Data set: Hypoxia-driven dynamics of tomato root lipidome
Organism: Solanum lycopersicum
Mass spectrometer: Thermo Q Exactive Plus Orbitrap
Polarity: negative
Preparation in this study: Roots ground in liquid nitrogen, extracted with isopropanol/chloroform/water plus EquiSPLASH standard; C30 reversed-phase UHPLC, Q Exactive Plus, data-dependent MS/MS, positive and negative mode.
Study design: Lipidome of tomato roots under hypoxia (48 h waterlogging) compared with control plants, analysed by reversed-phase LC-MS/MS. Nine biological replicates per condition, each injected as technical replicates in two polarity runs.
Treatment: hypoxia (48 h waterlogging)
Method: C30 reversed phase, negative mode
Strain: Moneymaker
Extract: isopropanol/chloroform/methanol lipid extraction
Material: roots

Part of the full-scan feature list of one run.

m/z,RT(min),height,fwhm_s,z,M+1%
150.8885,35.74,5.5e4,16,-,-
188.8872,35.80,8.6e4,61,-,-
112.9443,35.91,1.5e5,11,-,-
113.0215,35.95,8.3e4,6,-,-
116.9195,35.97,3.4e5,49,-,-
112.9802,35.97,2.8e5,21,-,-
113.0230,35.99,2.5e5,16,-,-
158.8921,35.99,5.3e4,33,-,-
143.0703,36.06,6.1e4,222,-,-
112.9806,36.08,2.6e5,22,-,-
112.9442,36.11,1.4e5,5,-,-
112.9803,36.16,2.1e5,9,-,-
145.9225,36.21,2.6e5,83,-,-
113.0229,36.21,2.5e5,12,-,-
150.8885,36.21,6.9e4,28,-,-
112.9463,36.22,2.0e5,4,-,-
117.9350,36.34,3.5e5,116,-,-
112.9803,36.34,2.4e5,16,-,-
112.9451,36.34,2.3e5,15,-,-
112.9804,36.40,2.3e5,21,-,-
150.8884,36.47,6.4e4,7,-,-
112.9458,36.49,2.1e5,7,-,-
112.9804,36.54,2.6e5,16,-,-
112.9447,36.54,2.0e5,9,-,-
113.0228,36.56,2.7e5,17,-,-
112.9463,36.62,2.1e5,6,-,-
113.0239,36.71,1.7e5,7,-,-
112.9802,36.72,2.4e5,19,-,-
112.9460,36.72,2.1e5,6,-,-
158.8920,36.72,5.8e4,12,-,-
113.0228,36.74,2.7e5,18,-,-
156.9800,36.74,2.3e5,399,-,-
112.9448,36.80,2.3e5,25,-,-
158.8921,36.84,5.5e4,11,-,-
117.9350,36.91,3.4e5,41,-,-
112.9809,36.91,2.3e5,13,-,-
112.9883,36.95,2.6e5,150,-,-
116.9195,37.07,3.6e5,67,-,-
520.9101,37.07,2.1e5,207,-,-
113.0227,37.09,2.7e5,8,-,-
112.9804,37.13,2.5e5,29,-,-
113.0237,37.17,2.3e5,8,-,-
112.9454,37.23,2.2e5,9,-,-
103.0386,37.25,1.7e5,87,-,-
150.8885,37.27,5.5e4,19,-,-
112.9802,37.30,2.8e5,16,-,-
188.8871,37.30,8.8e4,90,-,-
158.8921,37.30,6.1e4,22,-,-
113.0218,37.39,1.2e5,7,-,-
112.9457,37.42,2.3e5,13,-,-
112.9802,37.47,2.7e5,30,-,-
100.9447,37.47,1.4e5,131,-,-
113.0234,37.50,2.5e5,16,-,-
112.9444,37.50,1.8e5,6,-,-
113.0227,37.63,2.6e5,9,-,-
385.9389,37.70,5.5e4,206,-,-
113.0238,37.75,2.3e5,6,-,-
112.9808,37.76,2.4e5,24,-,-
188.8871,37.78,9.5e4,39,-,-
138.0185,37.81,1.8e5,474,1,8
112.9459,37.82,2.3e5,17,-,-
112.9958,37.85,5.3e4,17,-,-
117.9350,37.89,3.4e5,47,-,-
112.9802,37.93,2.6e5,21,-,-
112.9890,37.93,2.1e5,3,-,-
112.9906,37.93,7.7e4,27,-,-
112.9976,37.93,6.0e4,26,-,-
158.8921,37.94,5.8e4,9,-,-
150.8885,37.97,6.5e4,34,-,-
113.0227,38.00,2.5e5,6,-,-
112.9458,38.05,2.2e5,5,-,-
112.9805,38.07,2.3e5,14,-,-
112.9774,38.08,6.1e4,5,-,-
113.0228,38.09,2.5e5,5,-,-
112.9801,38.19,2.8e5,22,-,-
113.0232,38.19,2.6e5,9,-,-
158.9899,38.19,1.0e5,223,-,-
112.9809,38.28,2.0e5,17,-,-
112.9448,38.28,2.0e5,22,-,-
158.8919,38.31,5.7e4,4,-,-
113.0229,38.36,2.3e5,11,-,-
137.0344,38.36,7.6e4,56,-,-
249.9779,38.36,7.1e4,440,-,-
230.9313,38.38,4.0e5,8,-,-
113.9249,38.38,3.6e5,6,-,-
238.9320,38.38,2.8e5,12,-,-
232.9297,38.38,2.6e5,10,-,-
100.9245,38.38,2.5e5,5,-,-
235.9307,38.38,2.5e5,8,-,-
204.9398,38.38,2.1e5,20,-,-
162.8924,38.38,1.8e5,230,-,-
160.8917,38.38,1.6e5,22,-,-
156.8938,38.38,1.5e5,19,-,-
159.8929,38.38,1.4e5,22,-,-
201.9402,38.38,1.3e5,17,-,-
202.9390,38.38,1.2e5,126,-,-
198.9411,38.38,1.2e5,17,-,-
161.8930,38.38,1.0e5,17,-,-
158.8921,38.38,9.9e4,18,-,-
113.0243,38.38,9.9e4,8,-,-
203.9403,38.38,9.4e4,11,-,-
206.9419,38.38,8.6e4,9,-,-
101.9323,38.40,3.3e5,7,-,-
114.9885,38.40,1.8e5,712,-,-
452.9229,38.40,1.5e5,6,-,-
264.9345,38.40,1.0e5,5,-,-
200.9395,38.40,9.4e4,12,-,-
157.0107,38.40,8.9e4,10,-,-
127.0364,38.40,7.9e4,7,-,-
196.9464,38.40,6.2e4,7,-,-
260.9164,38.43,4.0e5,6,-,-
261.9141,38.43,3.9e5,6,-,-
328.9039,38.43,2.2e5,6,-,-
329.9016,38.43,1.8e5,6,-,-
262.9118,38.43,1.4e5,6,-,-
397.8889,38.43,9.1e4,6,-,-
396.8914,38.43,8.8e4,6,-,-
226.9624,38.43,8.6e4,10,-,-
116.8860,38.43,7.4e4,7,-,-
330.8992,38.43,6.9e4,5,-,-
129.9745,38.43,5.7e4,15,-,-
118.9253,38.46,3.8e5,23,-,-
134.9206,38.46,1.7e5,11,-,-
161.9175,38.46,1.7e5,14,-,-
118.9351,38.46,1.6e5,20,1,9
101.9227,38.46,1.3e5,29,-,-
176.9124,38.46,1.3e5,20,-,-
125.9276,38.46,1.2e5,6,-,-
235.0848,38.46,1.1e5,18,-,-
343.9949,38.46,9.6e4,6,-,-
144.9160,38.46,9.3e4,8,-,-
115.9405,38.46,7.6e4,15,-,-
312.8364,38.48,3.5e5,8,1,27
228.9054,38.48,2.8e5,13,-,-
280.8984,38.48,1.4e5,6,-,-
328.8104,38.48,1.0e5,6,-,-
326.8883,38.48,9.9e4,8,-,-
328.8313,38.48,9.5e4,8,-,-
115.8796,38.48,8.8e4,6,-,-
116.9237,38.48,8.4e4,29,-,-
150.8884,38.48,7.3e4,28,-,-
158.9229,38.48,5.7e4,12,-,-
221.8783,38.51,3.6e5,22,-,-
218.8774,38.51,3.6e5,22,-,-
156.9800,38.51,3.6e5,27,-,-
190.8876,38.51,2.6e5,20,-,-
187.8880,38.51,1.9e5,20,-,-
184.8890,38.51,1.9e5,20,-,-
188.8870,38.51,1.8e5,22,-,-
275.8956,38.51,1.2e5,11,-,-
189.8882,38.51,1.2e5,19,-,-
192.8896,38.51,1.1e5,21,-,-
164.8945,38.51,7.8e4,23,-,-
116.9229,38.51,7.3e4,20,-,-
272.9014,38.51,5.6e4,11,-,-
274.8959,38.54,4.3e5,13,-,-
131.9144,38.54,3.7e5,71,-,-
334.8547,38.54,3.7e5,9,-,-
201.8584,38.54,3.1e5,20,1,8
333.8560,38.54,3.0e5,10,-,-
256.9063,38.54,2.8e5,20,-,-
330.8571,38.54,2.6e5,12,1,16
335.8561,38.54,2.4e5,12,-,-
260.8989,38.54,1.9e5,19,1,9
242.9056,38.54,1.8e5,14,-,-
198.8637,38.54,1.5e5,20,-,-
186.8873,38.54,1.1e5,22,-,-
144.9163,38.54,1.1e5,20,-,-
115.9150,38.54,1.1e5,20,-,-
102.9305,38.54,1.1e5,35,-,-
115.9602,38.54,1.0e5,17,-,-
160.9781,38.54,8.8e4,11,-,-
116.9685,38.54,8.0e4,16,-,-
246.8236,38.54,6.0e4,10,-,-
244.8230,38.54,5.3e4,10,-,-
228.8534,38.56,1.4e5,20,-,-
351.9071,38.56,1.3e5,17,1,32
336.9125,38.56,8.0e4,19,-,-
144.9792,38.59,8.6e4,19,-,-
260.8436,38.59,6.8e4,16,1,30
128.9273,38.59,6.7e4,25,-,-
417.8758,38.61,2.4e5,18,-,-
147.9200,38.61,1.8e5,12,-,-
134.9205,38.61,1.4e5,13,-,-
115.9235,38.61,9.7e4,23,-,-
115.9590,38.61,9.3e4,14,-,-
193.9308,38.61,6.8e4,17,-,-
116.9673,38.61,6.3e4,23,-,-
130.9277,38.63,2.8e5,44,-,-
117.9237,38.63,1.3e5,44,-,-
115.8784,38.63,1.1e5,16,-,-
115.9228,38.63,6.8e4,20,-,-
202.8567,38.63,6.1e4,20,-,-
158.9771,38.64,2.1e5,19,-,-
160.9781,38.65,6.6e4,5,-,-
144.8654,38.66,9.1e4,24,-,-
148.9379,38.68,1.0e5,32,-,-
418.8762,38.68,9.0e4,16,-,-
100.9245,38.70,3.6e5,8,-,-
115.9159,38.70,7.8e4,20,-,-
118.9228,38.72,3.7e5,43,-,-
216.8533,38.72,1.6e5,37,-,-
195.9305,38.72,5.6e4,12,-,-
144.9776,38.74,8.6e4,17,-,-
114.9327,38.75,4.3e5,8,-,-
144.9165,38.75,9.8e4,12,-,-
115.9150,38.75,8.8e4,7,-,-
245.8486,38.75,5.4e4,27,-,-
115.9236,38.77,9.1e4,40,-,-
100.9245,38.80,3.1e5,8,-,-
193.9308,38.82,8.0e4,7,-,-
293.1761,38.84,1.5e5,2,-,-
279.0721,38.84,1.1e5,2,-,-
115.8794,38.84,8.7e4,8,-,-
144.8665,38.84,7.8e4,8,-,-
193.9308,38.87,6.6e4,3,-,-
115.9594,38.91,8.4e4,6,-,-
144.9787,38.91,7.6e4,7,-,-
113.0231,38.91,7.2e4,7,-,-
134.8936,38.92,3.5e5,2,-,-
117.9177,38.92,3.4e5,8,-,-
115.9152,38.93,7.6e4,11,-,-
133.9223,38.94,4.4e5,9,-,-
144.9166,38.94,8.1e4,8,-,-
118.9314,38.94,7.0e4,7,-,-
193.9307,38.94,6.5e4,10,-,-
100.9245,38.95,2.8e5,3,-,-
144.8668,38.96,6.1e4,9,-,-
115.9158,38.99,5.6e4,3,-,-
101.9323,38.99,2.9e5,2,-,-
158.9770,39.00,1.1e5,8,-,-
100.9245,39.01,2.8e5,5,-,-
144.9167,39.01,8.5e4,10,-,-
115.9149,39.01,8.2e4,3,-,-
144.9797,39.01,6.9e4,11,-,-
193.9306,39.05,6.3e4,13,-,-
116.9236,39.05,5.3e4,3,-,-
133.9223,39.05,4.4e5,4,-,-
117.9177,39.05,3.8e5,27,-,-
114.9327,39.05,3.4e5,15,-,-
134.9206,39.05,1.2e5,44,-,-
144.9168,39.05,8.4e4,8,-,-
115.8787,39.05,8.2e4,7,-,-
115.9606,39.08,6.0e4,4,-,-
100.9245,39.09,2.5e5,7,-,-
118.9250,39.10,3.3e5,5,-,-
144.9164,39.10,8.5e4,19,-,-
115.9152,39.10,8.4e4,9,-,-
115.9588,39.11,5.5e4,3,-,-
113.0227,39.13,5.6e4,3,-,-
115.9602,39.14,7.5e4,8,-,-
115.8795,39.16,7.2e4,5,-,-
101.9323,39.17,3.0e5,15,-,-
193.9308,39.17,8.5e4,12,-,-
144.9174,39.17,8.3e4,8,-,-
158.9771,39.18,9.3e4,6,-,-
118.9250,39.21,3.3e5,6,-,-
114.9327,39.21,3.2e5,11,-,-
115.9152,39.21,7.4e4,8,-,-
293.1761,39.25,9.4e4,5,1,18
117.9238,39.28,1.1e5,25,-,-
115.8784,39.28,8.5e4,10,-,-
144.8651,39.28,7.3e4,8,-,-
114.9327,39.29,3.0e5,5,-,-
130.9277,39.29,2.1e5,13,-,-
115.9592,39.29,8.5e4,7,-,-
144.9780,39.29,7.5e4,7,-,-
100.9245,39.30,3.0e5,5,-,-
113.0232,39.30,7.3e4,6,-,-
193.9307,39.32,6.3e4,7,-,-
115.9150,39.33,7.6e4,9,-,-
101.9323,39.35,3.0e5,5,-,-
144.9794,39.37,6.9e4,10,-,-
115.9603,39.37,7.7e4,7,-,-
118.9251,39.39,3.0e5,11,-,-
100.9245,39.39,2.5e5,3,-,-
101.9323,39.40,2.7e5,3,-,-
115.9152,39.43,6.5e4,3,-,-
193.9308,39.44,7.6e4,8,-,-
144.9166,39.48,8.7e4,10,-,-
115.9150,39.48,7.8e4,8,-,-
144.8664,39.50,7.3e4,5,-,-
115.8793,39.54,7.2e4,3,-,-
193.9307,39.55,6.6e4,5,-,-
114.9327,39.56,3.3e5,10,-,-
130.9277,39.59,1.9e5,3,-,-
148.9379,39.59,8.4e4,10,-,-
193.9305,39.59,7.4e4,7,-,-
144.8652,39.61,7.3e4,9,-,-
144.9166,39.63,8.1e4,15,-,-
118.9251,39.64,3.6e5,12,-,-
130.9277,39.64,1.9e5,2,-,-
115.9150,39.64,7.4e4,4,-,-
115.8785,39.64,7.8e4,4,-,-
101.9323,39.65,2.9e5,20,-,-
144.9164,39.66,8.3e4,12,-,-
100.9245,39.68,3.0e5,4,-,-
115.9593,39.68,8.7e4,4,-,-
144.9781,39.68,7.7e4,4,-,-
113.0230,39.68,7.1e4,8,-,-
117.9177,39.70,3.6e5,20,-,-
114.9327,39.70,3.0e5,9,-,-
144.8670,39.70,6.3e4,5,-,-
115.9604,39.73,6.7e4,6,-,-
193.9307,39.74,8.3e4,8,-,-
101.9227,39.74,7.9e4,14,-,-
115.9150,39.77,7.5e4,9,-,-
193.9307,39.78,5.8e4,4,-,-
144.8668,39.81,6.3e4,3,-,-
131.9144,39.82,2.5e5,21,-,-
115.8791,39.82,8.8e4,14,-,-
100.9245,39.83,2.9e5,5,-,-
130.9277,39.83,2.2e5,14,-,-
114.9327,39.84,3.3e5,11,-,-
117.9238,39.84,1.2e5,47,-,-
115.9152,39.84,7.7e4,9,-,-
144.9798,39.84,6.8e4,3,-,-
193.9308,39.84,6.6e4,5,-,-
144.8654,39.88,7.2e4,11,-,-
101.9323,39.90,3.1e5,7,-,-
148.9379,39.90,9.2e4,28,-,-
193.9307,39.90,7.1e4,3,-,-
133.9223,39.91,4.3e5,16,-,-
117.9177,39.91,3.7e5,15,-,-
100.9245,39.91,2.7e5,4,-,-
113.0231,39.91,6.7e4,2,-,-
116.9237,39.91,5.3e4,29,-,-
134.9206,39.92,1.2e5,55,-,-
130.9277,39.95,2.0e5,4,-,-
118.9314,39.95,5.9e4,37,-,-
115.8796,39.97,7.3e4,3,-,-
101.9323,39.97,2.7e5,6,-,-
115.9152,39.97,8.2e4,12,-,-
115.9600,40.00,7.3e4,5,1,14
144.9785,40.01,7.5e4,11,-,-
114.9327,40.03,2.8e5,1,-,-
115.9154,40.03,7.4e4,8,-,-
114.9327,40.05,2.5e5,2,-,-
117.9178,40.07,3.3e5,12,-,-
130.9277,40.07,2.2e5,8,-,-
144.9164,40.07,8.7e4,7,-,-
193.9308,40.07,8.1e4,10,-,-
115.8788,40.10,7.7e4,7,-,-
144.8655,40.10,7.5e4,7,-,-
118.9314,40.11,6.2e4,22,-,-
100.9245,40.17,2.7e5,5,-,-
144.9165,40.17,8.3e4,11,-,-
115.9153,40.17,7.5e4,11,-,-
144.9791,40.17,7.1e4,6,-,-
113.0230,40.17,7.0e4,4,-,-
115.9600,40.18,7.6e4,6,1,13
115.9159,40.19,6.1e4,3,-,-
100.9245,40.22,2.4e5,2,-,-
133.9224,40.23,3.9e5,4,-,-
115.9149,40.23,7.1e4,5,-,-
115.9606,40.25,5.6e4,7,-,-
148.9379,40.26,9.2e4,14,-,-
101.9323,40.27,3.1e5,20,-,-
101.9400,40.27,1.7e5,89,-,-
118.9229,40.28,3.9e5,7,1,3
100.9245,40.28,3.0e5,4,-,-
130.9277,40.28,2.0e5,15,-,-
144.9800,40.28,5.6e4,7,-,-
144.8665,40.30,7.7e4,4,-,-
115.8797,40.30,7.2e4,10,-,-
100.9245,40.32,2.9e5,2,-,-
117.9177,40.34,3.3e5,13,-,-
100.9245,40.34,3.0e5,6,-,-
117.9238,40.34,1.1e5,15,-,-
115.9159,40.34,8.6e4,6,-,-
193.9308,40.34,7.4e4,16,-,-
114.9327,40.35,3.3e5,5,-,-
144.9164,40.35,8.9e4,13,-,-
115.9151,40.35,8.5e4,14,-,-
133.9223,40.37,4.3e5,6,-,-
193.9307,40.37,6.5e4,2,-,-
130.9277,40.41,1.8e5,2,-,-
130.9277,40.43,2.0e5,3,-,-
193.9309,40.43,6.1e4,7,-,-
117.9177,40.45,3.3e5,10,-,-
144.9802,40.46,5.9e4,10,-,-
115.8785,40.47,7.4e4,16,-,-
144.8651,40.47,7.4e4,16,-,-
193.9307,40.53,6.4e4,6,-,-
130.9277,40.54,2.1e5,5,-,-
115.9152,40.54,7.8e4,12,-,-
148.9379,40.55,8.3e4,12,-,-
100.9245,40.55,3.2e5,4,-,-
133.9223,40.59,4.4e5,17,-,-
115.9592,40.59,7.6e4,7,-,-
100.9245,40.59,3.0e5,3,-,-
144.9168,40.59,8.8e4,21,-,-
193.9308,40.59,6.0e4,6,-,-
144.8668,40.60,6.5e4,3,-,-
117.9177,40.61,2.7e5,2,-,-
144.9164,40.63,7.5e4,6,-,-
115.9152,40.63,6.7e4,9,-,-
193.9309,40.65,5.9e4,4,-,-
100.9245,40.67,2.8e5,4,-,-
100.9245,40.70,2.9e5,6,-,-
